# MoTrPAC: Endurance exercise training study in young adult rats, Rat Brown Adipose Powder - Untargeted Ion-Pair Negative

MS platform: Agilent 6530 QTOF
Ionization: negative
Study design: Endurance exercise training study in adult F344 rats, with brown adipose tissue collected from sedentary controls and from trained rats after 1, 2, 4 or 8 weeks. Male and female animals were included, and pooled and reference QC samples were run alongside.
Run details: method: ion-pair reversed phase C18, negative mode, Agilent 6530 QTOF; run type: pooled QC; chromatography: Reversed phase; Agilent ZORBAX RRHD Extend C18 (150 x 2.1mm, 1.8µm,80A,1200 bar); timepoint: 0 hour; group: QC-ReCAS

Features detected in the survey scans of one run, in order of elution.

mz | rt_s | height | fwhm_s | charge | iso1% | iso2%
1024.255 | 986 | 1.8e3 | 8 | - | - | -
939.277 | 986 | 1.8e3 | 7 | - | - | -
468.287 | 986 | 1.8e3 | 8 | - | - | -
316.921 | 987 | 5.9e3 | 84 | - | - | -
596.393 | 987 | 5.4e3 | 6 | 1 | 29 | -
386.327 | 987 | 3.0e3 | 5 | - | - | -
684.346 | 987 | 2.4e3 | 8 | - | - | -
337.235 | 987 | 2.2e3 | 24 | - | - | -
357.280 | 988 | 4.1e3 | 8 | 1 | 29 | -
953.041 | 988 | 3.4e3 | 84 | 1 | 34 | -
861.506 | 988 | 2.4e3 | 5 | 1 | 62 | -
868.064 | 989 | 3.6e3 | 83 | - | - | -
665.094 | 989 | 2.2e3 | 66 | 1 | 39 | -
436.228 | 991 | 2.2e3 | 5 | - | - | -
466.328 | 991 | 1.8e3 | 7 | 1 | 48 | -
354.226 | 992 | 6.7e3 | 7 | 1 | 22 | -
481.123 | 992 | 3.2e3 | 84 | - | - | -
417.323 | 992 | 2.3e3 | 6 | - | - | -
451.159 | 992 | 1.8e3 | 6 | - | - | -
716.459 | 993 | 1.9e3 | 9 | - | - | -
685.488 | 994 | 1.8e3 | 13 | - | - | -
748.486 | 995 | 4.0e3 | 10 | 1 | 40 | 17
460.333 | 995 | 2.0e3 | 5 | - | - | -
459.328 | 996 | 3.7e3 | 6 | - | - | -
571.373 | 997 | 4.6e3 | 9 | 1 | 48 | -
568.396 | 997 | 1.8e3 | 12 | 1 | 51 | -
380.243 | 998 | 3.2e3 | 6 | 1 | 28 | -
572.312 | 999 | 3.1e3 | 9 | 1 | 45 | -
377.266 | 999 | 3.0e3 | 7 | - | - | -
407.295 | 1000 | 3.4e3 | 5 | 1 | 37 | -
399.322 | 1000 | 2.7e3 | 50 | - | - | -
818.521 | 1002 | 1.8e3 | 16 | - | - | -
297.277 | 1002 | 1.8e3 | 5 | - | - | -
544.280 | 1004 | 5.3e3 | 26 | 1 | 38 | 22
844.589 | 1006 | 2.5e3 | 17 | - | - | -
835.049 | 1006 | 1.8e3 | 54 | - | - | -
415.324 | 1007 | 2.4e3 | 7 | - | - | -
333.280 | 1008 | 5.9e3 | 11 | - | - | -
334.284 | 1008 | 2.3e3 | 6 | - | - | -
848.563 | 1008 | 2.0e3 | 28 | - | - | -
305.023 | 1008 | 2.0e3 | 34 | - | - | -
933.534 | 1008 | 1.8e3 | 9 | - | - | -
551.359 | 1010 | 4.8e3 | 6 | - | - | -
365.267 | 1011 | 3.7e3 | 6 | - | - | -
369.301 | 1012 | 2.6e3 | 7 | - | - | -
125.983 | 1013 | 1.8e3 | 13 | - | - | -
613.383 | 1015 | 5.6e3 | 8 | - | - | -
847.548 | 1015 | 3.9e3 | 7 | - | - | -
484.276 | 1015 | 3.5e3 | 10 | 1 | 39 | -
494.329 | 1015 | 2.6e3 | 35 | - | - | -
610.410 | 1016 | 2.3e3 | 9 | 1 | 44 | -
848.524 | 1016 | 2.1e3 | 9 | - | - | -
495.140 | 1016 | 2.1e3 | 28 | - | - | -
495.299 | 1016 | 1.9e3 | 17 | - | - | -
792.522 | 1017 | 3.0e3 | 21 | 1 | 70 | -
776.558 | 1017 | 1.8e3 | 39 | - | - | -
789.554 | 1020 | 3.0e3 | 15 | - | - | -
359.296 | 1021 | 2.3e3 | 6 | - | - | -
532.249 | 1022 | 2.8e3 | 7 | - | - | -
463.289 | 1023 | 7.3e3 | 7 | 1 | 40 | -
671.521 | 1023 | 7.0e3 | 6 | 1 | 37 | -
453.219 | 1023 | 5.9e3 | 8 | 1 | 21 | -
674.495 | 1023 | 4.0e3 | 6 | 1 | 47 | -
1029.874 | 1023 | 3.6e3 | 10 | 1 | 75 | 40
1012.861 | 1023 | 3.1e3 | 14 | 1 | 63 | 31
895.772 | 1023 | 2.9e3 | 6 | 1 | 66 | -
462.200 | 1023 | 2.4e3 | 10 | - | - | -
465.176 | 1024 | 7.0e3 | 9 | 1 | 29 | 55
613.559 | 1024 | 4.9e3 | 8 | 1 | 53 | -
535.221 | 1024 | 2.5e3 | 7 | - | - | -
615.533 | 1027 | 7.0e3 | 4 | 1 | 37 | -
593.552 | 1027 | 5.9e3 | 6 | 1 | 49 | 22
564.344 | 1027 | 4.1e3 | 4 | 1 | 29 | -
789.549 | 1027 | 2.1e3 | 5 | - | - | -
730.544 | 1027 | 1.8e3 | 5 | - | - | -
572.312 | 1028 | 3.3e3 | 8 | 1 | 49 | -
618.300 | 1028 | 1.8e3 | 27 | - | - | -
476.261 | 1029 | 3.0e3 | 7 | - | - | -
641.550 | 1029 | 3.0e3 | 4 | - | - | -
473.286 | 1029 | 2.1e3 | 5 | - | - | -
619.566 | 1030 | 3.6e3 | 4 | 1 | 48 | -
958.630 | 1030 | 2.7e3 | 40 | - | - | -
491.192 | 1030 | 2.5e3 | 4 | - | - | -
479.235 | 1030 | 1.9e3 | 6 | - | - | -
1055.889 | 1030 | 1.8e3 | 6 | 1 | 62 | -
1011.856 | 1031 | 3.4e3 | 15 | - | - | -
495.302 | 1031 | 2.0e3 | 31 | - | - | -
847.541 | 1032 | 5.4e3 | 17 | - | - | -
383.317 | 1032 | 2.1e3 | 7 | - | - | -
496.308 | 1034 | 1.8e3 | 31 | - | - | -
1191.449 | 1034 | 1.8e3 | 64 | - | - | -
778.575 | 1035 | 1.9e3 | 19 | - | - | -
781.570 | 1036 | 1.9e3 | 18 | - | - | -
816.507 | 1036 | 1.9e3 | 19 | - | - | -
446.331 | 1037 | 4.9e3 | 6 | - | - | -
463.288 | 1037 | 4.6e3 | 8 | - | - | -
875.546 | 1038 | 2.6e3 | 52 | - | - | -
917.547 | 1040 | 1.8e3 | 20 | - | - | -
472.347 | 1041 | 3.1e3 | 7 | 1 | 37 | -
876.497 | 1041 | 1.7e3 | 9 | - | - | -
733.549 | 1043 | 1.9e3 | 10 | - | - | -
776.556 | 1043 | 1.8e3 | 9 | - | - | -
847.531 | 1045 | 7.3e3 | 8 | - | - | -
1018.600 | 1045 | 2.2e3 | 10 | - | - | -
861.567 | 1046 | 2.7e3 | 29 | - | - | -
335.296 | 1047 | 5.6e3 | 6 | - | - | -
839.487 | 1047 | 2.8e3 | 7 | - | - | -
933.503 | 1047 | 2.6e3 | 29 | - | - | -
